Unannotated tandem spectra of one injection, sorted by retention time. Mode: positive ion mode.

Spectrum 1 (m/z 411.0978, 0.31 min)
84.081/0.067; 143.019/0.099; 147.014/0.047; 155.018/0.101;
159.028/0.042; 161.030/0.076; 167.018/0.045; 185.029/0.329;
189.024/0.068; 206.193/0.045; 227.040/0.224; 231.034/0.197;
245.051/1.000; 263.062/0.057; 291.056/0.246; 305.070/0.107

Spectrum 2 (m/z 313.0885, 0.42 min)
59.928/0.051; 70.065/0.096; 72.034/0.054; 84.081/0.130;
97.028/0.109; 118.063/0.057; 130.087/0.089; 133.104/0.057;
136.062/0.105; 194.116/0.060; 198.112/0.114; 203.009/0.068;
217.264/0.064; 275.940/0.063; 294.132/0.104; 300.036/0.083;
313.089/1.000

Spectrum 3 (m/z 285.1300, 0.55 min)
70.065/0.071; 84.081/0.116; 156.081/0.063; 182.979/0.046;
285.130/1.000

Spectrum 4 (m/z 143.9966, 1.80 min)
56.965/0.026; 70.040/0.019; 72.944/0.021; 84.960/1.000;
97.007/0.119; 102.970/0.282; 116.002/0.030; 116.972/0.026;
120.024/0.285; 120.981/0.136; 122.019/0.414; 134.013/0.025

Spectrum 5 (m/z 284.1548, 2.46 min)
195.766/0.038; 265.141/0.546; 266.144/0.213; 284.154/1.000

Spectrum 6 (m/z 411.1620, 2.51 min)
217.908/0.530; 248.102/0.931; 249.110/1.000; 279.690/0.481

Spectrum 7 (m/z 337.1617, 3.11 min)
138.108/0.067; 337.162/1.000

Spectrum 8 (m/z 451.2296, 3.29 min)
97.939/0.059; 109.065/0.072; 153.055/0.111; 180.078/0.085;
181.049/0.299; 205.804/0.068; 208.073/0.385; 225.076/0.122;
226.083/0.296; 451.223/1.000

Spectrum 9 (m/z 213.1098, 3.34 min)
83.086/0.046; 88.076/0.087; 129.048/0.056; 132.977/0.047;
145.043/0.093; 167.071/0.170; 168.146/0.060; 213.110/1.000

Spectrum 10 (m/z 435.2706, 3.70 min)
50.977/0.035; 56.919/0.034; 98.106/0.038; 117.119/0.043;
417.263/0.106; 435.272/1.000

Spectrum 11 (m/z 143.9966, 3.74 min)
71.049/0.028; 79.018/0.025; 84.960/1.000; 85.065/0.019;
97.008/0.126; 102.970/0.239; 103.054/0.030; 107.085/0.021;
116.002/0.034; 120.023/0.240; 120.981/0.130; 121.892/0.018;
121.966/0.087; 122.019/0.582; 125.096/0.017; 128.062/0.024;
134.012/0.067; 143.997/0.023

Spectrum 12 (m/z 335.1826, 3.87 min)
56.008/0.047; 210.113/0.102; 335.183/1.000

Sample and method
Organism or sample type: Homo sapiens
Instrument: Q Exactive
Preparation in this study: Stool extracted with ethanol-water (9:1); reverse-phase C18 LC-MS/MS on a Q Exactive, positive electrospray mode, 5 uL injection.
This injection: treatment: sleep restriction/sleep loss; time: visit 1; method: C18 reverse phase, positive mode, Q Exactive; extract: ethanol-water (9:1); material: stool
Title: ONR Primary - Stool
Tags: metabolomics, GNPS, Humans, Sleep
